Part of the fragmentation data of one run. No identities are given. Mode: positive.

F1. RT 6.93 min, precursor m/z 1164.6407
136.0762:100 120.0799:73 129.1021:65 159.0914:38 110.0721:31 201.1304:29 204.0907:29 244.0950:28 219.1141:28 240.1411:27 360.1654:27 656.3378:27 102.0525:26 191.1143:26 341.7708:26 115.0834:25 226.1171:25 765.7845:25 284.1231:25 141.1052:25 187.1078:25 167.0814:24 185.1667:24 295.1486:24 268.1561:24 842.0942:24 189.1219:23 212.1426:23 173.1293:23 183.1484:23 649.3389:23 462.2429:22 628.0928:22 732.6838:22 1085.5020:22 315.2124:22

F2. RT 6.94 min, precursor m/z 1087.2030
129.1030:100 120.0819:73 244.0945:39 110.0728:30 243.1395:25 823.5165:23 101.0728:22 1048.1139:20 181.0973:20 159.0901:20 840.3904:19 104.0537:19 241.0828:19 997.0843:18 259.1082:18 824.0201:18 216.0995:18 242.1558:17 407.2241:17 136.0801:16 187.1446:16 199.0760:16 215.1414:16 217.0969:16 201.1258:16 277.1213:15 284.1291:15 198.0886:15 889.0335:15 996.5868:15 1039.6161:14 630.9252:14 939.5665:14 832.4841:14 242.1883:14 767.4633:14

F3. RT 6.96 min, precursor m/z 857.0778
129.1041:100 159.0944:89 120.0828:63 136.0780:43 213.0910:23 200.1413:22 130.0684:20 185.1311:19 102.0571:18 169.1355:17 226.1581:17 160.0968:15 132.0835:15 155.0849:15 484.2958:14 284.1288:14 185.1667:14 240.1378:13 199.1463:13 157.1356:13 297.1641:13 171.1158:12 110.0732:12 121.0861:12 227.1051:12 588.2741:12 141.1044:12 186.1282:12 185.0953:12 169.0991:11 808.9372:11 454.2532:11 201.1261:11 186.0903:11 209.1044:11 228.1393:11

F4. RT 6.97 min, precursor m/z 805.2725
129.1046:100 159.0938:75 120.0824:71 136.0782:50 213.0906:25 130.0673:24 110.0723:22 240.1384:17 185.1305:16 258.1254:15 209.1037:14 132.0833:14 169.1359:14 181.1019:13 242.1166:13 645.0937:13 227.1080:12 169.0993:12 187.0750:12 286.1279:12 368.2025:12 185.0945:11 254.1528:11 226.1228:11 226.1570:11 288.1275:11 186.1278:11 207.1160:11 141.1061:11 197.1310:11 467.2696:10 673.3702:10 130.1081:10 157.1360:10 367.1673:10 201.1261:10

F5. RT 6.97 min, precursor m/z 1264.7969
129.1044:100 284.1263:36 275.1769:34 894.0018:28 159.0934:28 200.1425:27 460.2559:26 890.4962:24 894.5035:23 120.0829:23 514.2200:22 169.1009:19 427.1862:18 203.0901:17 296.1658:17 1018.5715:17 213.0899:17 346.2128:17 815.4569:16 258.1244:16 454.2446:16 302.1570:15 201.1246:15 171.1139:15 632.3191:15 209.1018:15 890.2558:15 1043.3625:15 168.0648:14 894.9963:14 865.4899:14 808.9379:14 329.1841:14 833.4573:14 613.2896:13 712.3657:13

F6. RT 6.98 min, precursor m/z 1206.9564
129.1039:100 120.0832:39 244.0983:30 514.2239:23 894.5012:21 136.0781:19 284.1277:19 159.0915:19 213.0893:17 897.4970:16 357.1487:15 201.1266:15 229.0863:15 329.1825:15 613.2885:15 890.5062:14 200.1447:14 427.1920:13 367.1637:13 246.1111:12 226.0869:12 312.1607:12 327.2047:12 249.1281:11 286.1232:11 894.0010:11 216.1010:11 275.1768:11 225.1238:11 263.1112:11 371.2127:11 183.1511:11 454.2550:11 228.1412:11 186.0903:10 274.1260:10

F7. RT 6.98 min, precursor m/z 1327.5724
129.1042:100 120.0815:59 159.0933:58 514.2250:35 284.1269:34 383.2074:26 286.1264:25 213.0892:24 460.2629:24 656.3607:24 275.1745:23 987.8872:23 258.1223:23 427.1838:22 346.2056:22 185.1331:21 894.5060:21 1018.8030:21 297.1586:20 299.1727:20 897.1484:20 603.2820:20 200.1411:20 132.1034:19 588.2754:19 228.1375:19 890.7579:19 496.2114:18 232.1137:18 686.4266:18 136.0766:18 342.1974:18 183.1134:18 897.4910:18 189.1226:18 1043.5623:18

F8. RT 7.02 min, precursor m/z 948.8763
129.1021:100 120.0808:80 159.0910:51 136.0750:24 201.1227:23 110.0712:19 213.0865:19 130.0655:19 893.9791:18 169.0952:17 187.0705:16 427.1822:16 185.1272:16 226.1190:15 286.1176:14 215.1375:14 288.1266:14 228.1351:14 171.1102:13 181.0999:13 808.9231:13 155.0835:13 460.2486:12 890.9988:12 240.1359:12 185.0881:12 186.1246:12 258.1240:12 514.2120:12 185.1638:12 354.1772:12 299.1704:11 158.0944:11 467.2560:11 200.1382:11 157.1343:11

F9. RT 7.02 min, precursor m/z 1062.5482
129.1007:100 120.0811:79 159.0926:45 136.0754:40 244.0914:32 213.0846:32 460.2524:29 258.1220:27 297.1522:26 284.1203:26 171.1150:25 126.0553:25 514.2145:25 186.1241:24 110.0683:24 130.0628:23 160.0927:23 228.1353:22 157.0984:22 935.4941:22 894.4791:22 275.1693:21 427.1803:21 254.1483:21 203.0809:21 346.2069:21 235.1069:21 228.1701:21 865.9768:21 344.1855:20 171.1488:20 808.9246:20 201.1233:20 169.1321:20 216.1322:19 312.1600:19

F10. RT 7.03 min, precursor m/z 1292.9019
244.0926:100 120.0793:58 357.1385:57 129.1011:40 470.2234:27 284.1239:27 133.0608:25 246.1058:25 201.1230:23 132.1057:23 245.0963:23 229.0836:22 136.0758:21 357.1777:20 216.0998:19 159.0776:19 187.0680:19 684.8622:17 656.5978:17 225.1232:17 343.1667:16 557.2656:16 571.2688:16 411.2243:15 283.1880:15 230.0859:15 260.1029:15 326.1956:15 167.0814:15 473.1822:14 581.2809:14 242.1481:14 114.0520:14 295.1396:14 187.1035:14 199.1027:14

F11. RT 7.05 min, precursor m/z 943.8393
120.0813:100 129.1029:73 259.1071:37 216.0988:34 716.4483:28 187.0721:25 824.0201:24 159.0911:24 102.0550:22 716.9514:22 823.5076:21 277.1187:21 840.3892:20 136.0759:20 187.1452:17 173.1293:17 889.5346:16 233.0619:16 889.0355:16 630.4213:16 186.1245:16 233.0972:15 228.1334:15 227.1050:15 198.0885:15 773.9894:14 121.0843:14 242.1502:14 243.1370:14 130.0511:14 240.1354:13 477.2456:13 169.1299:13 249.1274:13 549.6783:13 356.1451:13

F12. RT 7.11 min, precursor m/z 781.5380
129.1020:100 159.0904:57 120.0810:56 136.0751:45 201.1223:27 102.0551:26 110.0712:25 186.1239:22 213.0897:19 187.0758:17 216.1001:16 119.0486:15 187.1065:15 226.1180:15 301.1479:15 130.0637:14 187.1459:14 185.0909:14 185.1653:14 103.0554:13 132.0797:13 157.0967:13 215.1382:13 286.1388:12 142.0648:12 356.1438:12 241.0795:12 297.1866:12 226.0838:11 171.1487:11 259.1028:11 129.0667:11 169.1337:11 185.1276:11 252.1268:11 231.1128:11

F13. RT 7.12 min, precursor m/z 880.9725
120.0807:100 129.1019:95 136.0744:57 159.0898:37 187.0732:30 215.1380:28 201.1228:27 716.4453:26 716.9427:25 228.1336:23 102.0544:23 186.1229:23 823.5027:22 199.1057:21 259.1006:21 824.0096:21 110.0710:20 143.1157:20 242.1489:19 216.0961:19 187.1443:19 286.1387:18 244.0918:18 243.1380:18 197.1293:17 241.0849:17 630.4205:17 185.0921:15 211.1415:15 233.0588:15 198.0884:15 292.1299:15 824.5095:15 227.1021:15 130.0636:15 240.1336:15

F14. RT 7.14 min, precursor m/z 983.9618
129.1021:100 136.0766:56 159.0901:47 120.0806:36 110.0715:34 201.1254:29 197.1285:22 130.0651:22 186.1237:20 200.1371:20 680.3716:19 616.1743:19 173.0916:19 226.1190:18 169.1346:18 312.1641:18 171.1073:18 299.1667:16 169.0951:16 228.1349:16 199.1079:16 242.1520:16 265.1247:16 251.1492:16 277.1211:16 454.2517:16 244.0917:15 826.6583:15 921.5079:15 185.1297:15 712.4058:15 186.0897:15 257.1186:15 673.8884:15 147.0741:15 213.0880:14

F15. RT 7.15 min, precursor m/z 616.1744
616.1756:100 557.1620:49 558.1637:13 614.1805:6 555.1643:5 559.1667:4 544.1435:3 498.1503:2 499.1566:2 543.1533:2 484.1256:2 129.1012:1 307.0524:1 407.4724:1 529.1317:1 591.1749:1 240.1597:1 152.0580:1 540.0033:1 550.2106:1 242.1878:1 318.6934:1 550.9522:1 515.5169:1 512.1780:1 507.8820:1 283.8741:1 351.1398:1 177.1073:1 500.1566:1 102.9561:1 258.1138:1 265.0826:1 450.3071:1 429.4017:1 449.0552:1

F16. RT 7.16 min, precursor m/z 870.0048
120.0812:100 136.0754:96 129.1017:76 110.0712:72 201.1222:58 159.0911:49 616.1721:36 368.1545:32 245.0778:31 183.1497:30 226.1161:29 229.1199:29 298.1403:27 121.0838:26 185.0903:26 244.1299:26 173.1270:25 344.1432:24 101.0695:24 263.1040:22 130.0638:22 155.0815:22 171.1119:21 185.1602:21 235.1082:21 481.2383:21 167.0833:20 259.0925:20 463.2209:20 376.1892:20 350.1485:20 215.1383:20 249.1539:19 594.3204:19 216.0965:18 324.1292:18

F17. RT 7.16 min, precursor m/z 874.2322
159.0910:100 136.0750:97 120.0804:97 129.1016:73 616.1726:31 201.1217:28 312.1512:27 130.0638:26 187.1435:23 233.1629:23 110.0709:22 230.1142:21 197.1305:20 169.1336:20 288.1171:20 102.0538:19 115.0889:18 401.1895:18 313.1830:17 213.0842:17 359.1683:17 195.0749:17 185.1252:17 240.1347:17 129.0624:17 227.1729:16 173.1278:16 195.1116:16 244.1307:16 284.1196:16 225.1174:16 186.1221:16 284.1595:15 141.0652:15 230.1477:15 631.3483:15

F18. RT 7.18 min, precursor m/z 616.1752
616.1753:100 557.1629:44 558.1635:18 614.1786:9 555.1679:4 498.1493:4 559.1693:3 543.1505:1 499.1512:1 556.1669:1 393.9664:1 129.1044:1 512.1663:1 598.1761:1 602.1604:1 528.0622:1 560.1638:1 601.1485:1 483.1230:1 415.9650:1

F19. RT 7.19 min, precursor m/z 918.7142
129.1019:100 120.0800:90 136.0752:66 159.0905:57 130.0659:36 103.0543:31 130.1082:29 616.1716:29 187.1085:27 110.0706:25 213.0869:25 235.1047:24 183.1466:23 160.0941:22 186.1272:22 200.1403:21 808.9195:21 186.0882:20 249.1216:20 171.1130:20 185.0943:19 169.1317:19 102.0527:18 169.0971:18 187.0672:18 157.0963:17 195.1135:17 242.1497:17 173.1260:17 157.0604:17 299.1684:17 155.0812:16 145.0647:16 226.1517:16 183.0744:16 132.0798:15

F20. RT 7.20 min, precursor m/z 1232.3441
615.1664:100 120.0806:89 136.0751:68 616.1791:65 617.1741:53 284.1206:36 129.1014:34 110.0700:32 1232.3375:31 571.1794:31 159.0909:30 317.1551:22 143.1174:21 200.1040:21 240.0946:21 213.1584:21 1081.8552:20 456.2356:20 439.2484:19 1077.0486:19 186.1271:18 157.0646:18 310.2068:18 600.3397:18 249.1202:18 311.1377:18 532.6261:18 374.2490:18 138.0569:17 197.1608:17 130.0645:17 620.8307:17 291.0898:17 326.1731:17 141.1003:17 268.1636:17

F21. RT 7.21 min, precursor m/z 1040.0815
136.0749:100 120.0802:93 159.0909:66 110.0703:61 616.1719:55 129.1013:41 157.0977:31 285.1335:28 227.1000:28 860.4686:27 201.1217:26 457.2087:26 258.1047:25 617.1747:25 185.1289:25 216.1366:25 249.1221:25 213.0868:24 173.1237:23 437.2379:23 537.2894:23 216.1073:22 341.2215:22 628.6110:22 213.1065:21 104.0530:21 758.7701:21 849.4388:21 113.0698:20 217.1344:20 477.2426:20 581.3851:20 187.1404:20 209.0943:20 503.2590:20 119.0473:19

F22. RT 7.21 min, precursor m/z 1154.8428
129.1012:100 136.0754:90 120.0816:78 110.0707:63 159.0914:59 183.1494:57 169.0946:49 617.1760:45 628.3220:45 204.1340:40 616.1743:40 907.4897:40 171.1100:39 130.0632:36 189.1211:33 138.0527:32 201.1261:31 656.6040:31 235.1169:30 247.1179:30 101.0714:29 296.1955:29 209.0994:27 532.2591:25 157.0960:25 226.1503:25 121.0869:24 750.3852:24 701.8930:24 631.3419:23 726.8625:23 964.4942:23 503.2158:23 183.0702:23 645.8315:23 347.1671:22

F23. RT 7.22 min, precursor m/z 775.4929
159.0915:100 136.0752:89 129.1019:84 120.0802:50 110.0715:34 238.1180:26 169.1322:26 226.1188:25 183.1482:25 228.1326:23 132.0803:23 130.0650:22 200.1402:20 244.0933:20 170.0598:20 256.1266:19 217.1335:18 201.1184:18 185.0896:17 616.1759:17 211.1428:17 173.1298:16 213.1576:15 157.0950:15 341.2156:15 111.0735:14 153.0997:14 173.0920:14 209.0952:14 231.1205:14 102.0548:14 202.1255:14 302.0995:14 229.1164:13 187.0715:13 195.0858:13

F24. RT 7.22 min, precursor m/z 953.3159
120.0809:100 129.1013:97 136.0758:80 159.0922:43 616.1757:37 171.1106:33 187.1441:31 110.0704:28 207.1127:26 213.0910:25 197.1009:24 211.1409:24 216.0986:22 678.3528:22 130.0657:21 617.1805:21 183.1496:21 226.1177:21 342.2202:19 716.4429:19 235.1442:19 102.0541:19 201.1197:19 245.1292:18 155.0838:18 195.1122:18 187.0693:17 823.4935:17 789.4300:17 283.1409:17 187.1030:17 229.1250:16 243.1355:16 212.1011:16 223.1001:16 197.1636:16

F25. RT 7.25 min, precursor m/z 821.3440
159.0914:100 136.0750:100 129.1017:98 120.0805:85 110.0708:64 183.1483:44 130.0648:36 211.1422:36 616.1716:31 226.1175:30 201.1216:28 256.1258:26 185.0909:21 132.0800:20 102.0566:20 261.0902:20 217.1348:19 228.1312:19 187.0757:18 229.1142:18 153.1012:18 160.0958:17 200.1384:16 142.0643:16 310.2121:15 238.1185:15 253.0931:15 157.0951:15 167.0847:15 355.1631:15 284.0846:14 162.1006:14 243.1380:14 249.1566:14 169.1320:14 410.2602:14

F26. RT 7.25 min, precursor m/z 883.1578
129.1013:100 120.0806:97 216.0981:42 136.0744:29 159.0872:25 215.1396:25 259.1043:24 616.1727:23 187.1436:22 187.0725:21 716.9420:21 823.5019:21 716.4421:19 173.1280:18 824.0042:18 356.1449:18 102.0548:17 110.0711:17 205.0982:16 229.1179:16 157.0979:15 186.1231:15 198.0856:15 243.1398:15 242.1465:15 200.1351:15 244.0944:14 201.1239:14 824.5126:13 188.1023:13 225.1228:13 772.9808:12 203.1014:12 277.1180:12 286.1375:12 436.2159:12

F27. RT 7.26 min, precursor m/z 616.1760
616.1763:100 557.1630:42 558.1657:14 614.1816:6 559.1685:3 498.1483:3 555.1653:2 556.1683:1 499.1524:1 543.1460:1

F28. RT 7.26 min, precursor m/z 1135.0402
223.0203:100 136.0756:80 120.0797:79 794.4017:64 195.0253:62 631.3427:49 336.0666:48 244.0907:47 183.1478:47 204.1337:44 129.1016:44 326.1694:43 315.1278:42 616.1744:30 795.4084:27 320.0772:26 428.2109:26 221.1271:26 617.1772:26 1020.5672:26 317.2184:26 183.0754:25 280.1272:24 122.0250:24 388.2556:24 1091.6083:24 278.1120:23 591.2772:23 907.4913:22 157.1320:22 517.2980:21 433.1595:21 137.0790:21 177.9986:21 242.1477:20 908.4801:20

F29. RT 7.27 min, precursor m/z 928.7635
120.0801:100 136.0750:85 129.1020:74 223.0195:71 794.4008:53 315.1299:40 284.1956:35 204.1335:35 326.1706:32 157.1333:32 183.1487:32 616.1719:28 244.0912:26 907.4901:26 242.1496:24 433.1586:23 478.1927:23 159.0911:22 171.1132:22 183.0761:20 795.4080:20 185.1278:20 249.1218:19 278.1118:19 110.0704:18 195.0258:17 177.9984:17 525.2647:16 320.0728:16 233.1640:15 235.1399:15 336.0680:15 428.2139:15 631.3377:15 122.0267:14 103.0538:14

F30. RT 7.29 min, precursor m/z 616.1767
616.1770:100 557.1633:43 558.1662:14 614.1802:6 559.1697:3 498.1497:3 555.1671:3 543.1429:1 499.1532:1 556.1691:1 544.1469:1

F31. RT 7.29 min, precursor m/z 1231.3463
615.1671:100 616.1735:72 1231.3429:37 617.1775:21 571.1796:20 129.1010:16 572.1827:15 614.1727:11 498.1513:9 613.1715:7 204.0876:6 1229.3436:6 201.1213:5 597.1531:5 721.3747:5 684.6039:5 557.1546:5 631.8212:5 747.4025:4 656.8464:4 656.3419:4 345.1513:4 157.1342:4 120.0832:4 284.1267:4 235.1252:4 618.1792:4 191.1148:4 270.1390:4 413.2048:4 155.0755:4 159.0920:4 101.0709:4 789.3181:4 102.0565:3 702.3371:3

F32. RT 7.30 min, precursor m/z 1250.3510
616.1721:100 615.1669:59 617.1760:43 1231.3507:33 1232.3463:25 120.0809:24 408.1375:24 136.0732:23 141.1027:23 203.0968:22 129.1024:21 615.2283:20 571.1800:19 284.1281:17 130.0675:16 168.0630:16 138.0602:15 226.1550:15 730.9114:14 631.8271:14 230.1169:14 212.1376:13 326.1634:13 562.2634:13 1233.3392:13 469.2388:13 649.8410:13 517.2243:13 618.1809:13 201.0874:13 266.1636:13 158.1326:13 161.0884:13 226.1169:13 328.1916:13 173.1249:12

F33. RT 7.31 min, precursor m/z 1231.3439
615.1689:100 616.1735:74 571.1774:32 617.1768:29 1231.3442:26 572.1823:13 498.1480:12 129.1026:8 120.0812:7 597.1523:7 136.0751:7 110.0718:6 618.1790:6 233.0932:6 613.1698:5 614.1743:5 1229.3444:5 614.1281:5 284.1252:4 185.0972:4 451.2355:4 282.1367:4 181.0926:4 360.1663:4 369.1814:4 545.1354:4 555.1428:4 755.3853:4 694.3749:3 187.1105:3 209.0851:3 511.2157:3 440.3183:3 579.1424:3 569.1549:3 201.1222:3

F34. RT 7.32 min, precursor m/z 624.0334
622.0295:100 540.0058:12 477.9885:5 558.0155:4 455.9871:3 393.9692:3 475.9921:3 415.9726:2 624.0333:2 413.9744:2 541.0076:2 331.9529:2 351.9600:1

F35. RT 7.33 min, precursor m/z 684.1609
594.1667:100 656.1657:96 521.1376:78 136.0747:73 129.1019:57 657.1682:52 120.0802:35 638.1625:34 539.1510:33 522.1406:33 132.0796:32 159.0917:29 110.0723:26 221.1252:24 519.1517:24 579.1492:24 617.1666:21 231.1027:20 612.1786:20 201.1257:18 596.1678:18 238.1186:17 121.0808:17 595.1743:17 326.1617:17 498.1467:16 226.1174:16 183.1463:16 244.0907:15 500.2549:15 187.1091:15 492.2050:15 610.1874:15 280.1233:15 312.1834:15 213.0820:14

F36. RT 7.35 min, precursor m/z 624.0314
622.0294:100 540.0051:12 477.9886:5 558.0166:3 393.9693:3 475.9921:3 455.9866:3 331.9533:2 415.9706:2 624.0338:2 413.9758:2 541.0073:2 351.9583:1

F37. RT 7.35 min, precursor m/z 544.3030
162.1116:100 485.2301:13 341.1885:12 163.1143:10 103.0358:7 493.9972:6 383.1955:6 472.9276:5 343.1863:5 365.1841:5 145.0855:5 248.9847:5 500.6598:4 187.1132:4 194.8526:4 283.1842:4 226.1598:4 389.7994:4 421.9827:4 267.0507:4 65.9844:4 448.3647:4 202.1251:4 312.9601:4 342.1854:4 164.1275:4 207.0437:4 350.0641:4 247.9101:4 301.8431:4 317.9841:4 324.0384:4 425.0466:4 541.3041:4 280.1748:3 347.1878:3

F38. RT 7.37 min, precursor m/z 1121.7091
326.1712:100 794.4023:75 120.0809:66 129.1018:64 136.0753:61 315.1292:57 204.1338:54 454.2288:53 525.2648:48 183.1492:46 907.4829:45 244.0931:42 284.1966:38 211.1433:37 217.0626:36 314.1152:35 1020.5706:32 795.4055:31 1092.6041:31 631.3367:29 242.1491:27 1091.6047:27 908.4885:27 313.1843:26 357.1765:26 110.0710:26 428.2130:26 286.1223:25 221.1276:24 157.1321:24 526.2676:23 249.1221:23 591.2752:23 616.1742:22 1021.5682:22 741.3168:22

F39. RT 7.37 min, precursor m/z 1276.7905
616.1709:100 615.1660:90 1231.3374:52 1232.3435:34 571.1816:31 617.1797:21 244.0955:21 317.2191:21 204.1350:20 1233.3461:20 794.3982:19 223.0190:18 795.4034:17 284.1937:17 129.1011:17 136.0747:16 120.0827:15 1020.5739:14 433.1558:14 388.2562:14 1091.5994:14 1021.5788:13 631.3348:13 907.4769:13 138.0553:13 314.1150:12 183.1513:12 315.1268:11 211.1426:11 455.2303:11 454.2232:11 572.1862:11 242.1841:10 690.3346:10 326.1682:10 199.1750:10

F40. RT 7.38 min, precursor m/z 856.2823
129.1022:100 120.0801:77 136.0750:51 616.1756:46 183.1499:40 159.0919:38 130.0629:36 110.0699:35 130.1046:32 617.1731:30 244.0893:27 240.1307:26 197.1257:21 217.0965:20 141.1020:20 441.2343:19 171.1110:19 211.1438:18 469.2715:18 245.0764:17 171.0746:17 115.0859:16 228.1343:16 316.1252:16 237.1189:16 244.1270:16 185.1256:15 207.1114:15 173.0861:15 326.1665:15 152.1414:15 396.2252:15 169.0972:14 302.1796:14 185.1651:14 169.1319:14

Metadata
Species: Homo sapiens
MS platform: maXis
Sample: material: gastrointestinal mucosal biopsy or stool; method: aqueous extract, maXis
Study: Human dataset
Keywords: Human, Gastrointestinal tract
